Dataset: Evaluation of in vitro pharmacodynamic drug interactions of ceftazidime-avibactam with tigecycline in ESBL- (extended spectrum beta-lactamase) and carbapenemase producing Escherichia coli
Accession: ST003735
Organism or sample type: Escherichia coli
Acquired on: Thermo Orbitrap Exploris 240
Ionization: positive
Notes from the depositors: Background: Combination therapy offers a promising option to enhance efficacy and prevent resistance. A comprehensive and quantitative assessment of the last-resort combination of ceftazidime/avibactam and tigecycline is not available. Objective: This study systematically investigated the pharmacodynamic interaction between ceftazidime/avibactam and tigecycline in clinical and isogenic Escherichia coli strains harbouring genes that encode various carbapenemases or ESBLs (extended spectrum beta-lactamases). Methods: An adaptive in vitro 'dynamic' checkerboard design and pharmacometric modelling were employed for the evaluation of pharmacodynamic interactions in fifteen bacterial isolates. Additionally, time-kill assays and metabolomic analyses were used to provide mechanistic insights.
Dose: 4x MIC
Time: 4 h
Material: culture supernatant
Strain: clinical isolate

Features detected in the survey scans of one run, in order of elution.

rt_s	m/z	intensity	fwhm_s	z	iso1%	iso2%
329	169.1334	7.3e5	10	-	-	-
329	649.4122	5.5e5	9	-	-	-
329	457.2637	5.4e5	9	-	-	-
330	384.1585	1.7e6	8	1	25	-
330	634.3435	1.6e6	10	1	32	-
330	677.4068	1.3e6	7	1	43	-
330	596.3759	6.4e5	7	-	-	-
330	297.1554	5.9e5	9	-	-	-
331	233.1606	3.5e6	6	1	14	-
331	150.0582	2.1e6	38	-	-	-
331	429.2704	2.1e6	24	1	23	-
331	612.3587	9.4e5	9	1	48	-
331	398.1685	5.9e5	11	-	-	-
331	537.3388	5.3e5	8	-	-	-
332	360.2126	5.3e6	10	1	19	-
332	221.0919	1.6e6	10	1	14	-
333	209.1283	5.9e6	13	1	15	-
333	394.1969	1.8e6	8	1	21	-
333	227.1520	1.2e6	14	1	13	-
333	640.4018	1.0e6	9	1	35	-
333	585.3598	9.3e5	8	1	37	-
333	330.2021	7.3e5	10	-	-	-
334	118.0834	8.0e5	7	-	-	-
334	343.2337	7.9e5	10	1	32	-
334	159.0762	6.9e5	7	-	-	-
334	322.1757	6.0e5	8	-	-	-
335	297.1715	4.9e5	4	-	-	-
336	212.1392	1.4e6	10	1	19	-
336	669.3597	1.4e6	5	1	37	-
336	575.3213	1.1e6	11	1	28	-
336	588.3019	8.0e5	11	1	35	-
336	274.1873	5.5e5	7	-	-	-
336	295.1532	5.3e5	4	-	-	-
337	444.2125	4.9e6	7	1	27	3
337	150.0582	2.8e6	11	-	-	-
338	596.3393	1.8e6	11	1	40	-
338	182.0810	1.0e6	8	-	-	-
338	589.3224	6.9e5	6	1	35	-
338	296.1622	4.7e5	7	-	-	-
339	344.1926	7.0e5	8	1	22	-
339	521.2600	6.5e5	6	1	31	-
339	118.0683	5.4e5	6	-	-	-
340	408.2126	7.5e5	8	1	19	-
340	644.3314	5.2e5	9	-	-	-
341	120.0904	8.6e5	16	-	-	-
341	379.2054	6.0e5	32	-	-	-
342	120.0806	5.2e6	27	-	-	-
343	358.1607	1.1e6	11	1	21	-
343	255.1584	9.3e5	8	-	-	-
343	119.0831	7.1e5	19	-	-	-
344	227.1025	4.3e6	13	1	12	-
344	452.2500	2.9e6	8	1	22	-
344	488.3187	2.2e6	8	1	23	-
344	118.1035	6.7e5	11	-	-	-
345	236.1684	1.2e6	17	1	15	-
345	454.2656	1.0e6	8	-	-	-
346	216.1359	2.0e6	5	-	-	-
346	377.1850	2.0e6	7	1	17	-
346	257.1467	7.2e5	14	-	-	-
346	118.0876	4.2e6	4	-	-	-
347	118.0889	1.9e6	9	-	-	-
348	205.0971	5.5e6	8	1	14	-
348	118.0838	1.7e6	12	-	-	-
348	131.1177	8.6e5	23	-	-	-
348	649.4120	4.7e5	5	-	-	-
349	314.2184	4.4e6	9	1	13	-
349	546.3492	3.9e6	15	1	22	5
349	431.2973	3.2e6	8	1	21	-
349	215.1806	1.7e6	5	1	16	-
349	592.3331	7.8e5	9	1	44	-
349	370.1736	7.0e5	15	-	-	-
350	150.0582	5.5e6	8	-	-	-
350	356.1580	1.9e6	7	1	21	-
350	237.1234	1.7e6	11	-	-	-
350	577.2973	1.3e6	10	1	30	-
350	320.1635	5.0e5	7	-	-	-
351	120.0653	1.4e6	71	-	-	-
351	340.1840	9.7e5	7	-	-	-
351	74.0598	6.5e5	7	-	-	-
352	441.2341	1.7e6	17	-	-	-
352	169.1334	1.4e6	10	-	-	-
352	273.1556	9.4e5	16	-	-	-
352	228.4171	7.2e5	19	-	-	-
353	215.1476	2.7e6	7	-	-	-
353	215.1823	2.1e6	5	1	13	-
353	141.0657	2.1e6	8	-	-	-
353	588.3595	1.8e6	7	1	36	-
353	329.1493	1.6e6	11	-	-	-
353	447.2234	1.2e6	7	-	-	-
353	237.1204	5.6e5	5	-	-	-
353	253.0947	4.9e5	8	-	-	-
353	390.2344	4.9e5	7	-	-	-
354	374.2283	4.4e6	7	1	18	-
354	603.3701	1.3e6	7	-	-	-
354	182.0811	1.2e6	11	-	-	-
354	348.2026	8.6e5	7	1	29	-
354	403.2546	6.1e5	6	-	-	-
354	412.1839	5.9e5	6	-	-	-
354	435.2002	5.7e5	9	-	-	-
354	308.1578	4.8e5	6	-	-	-
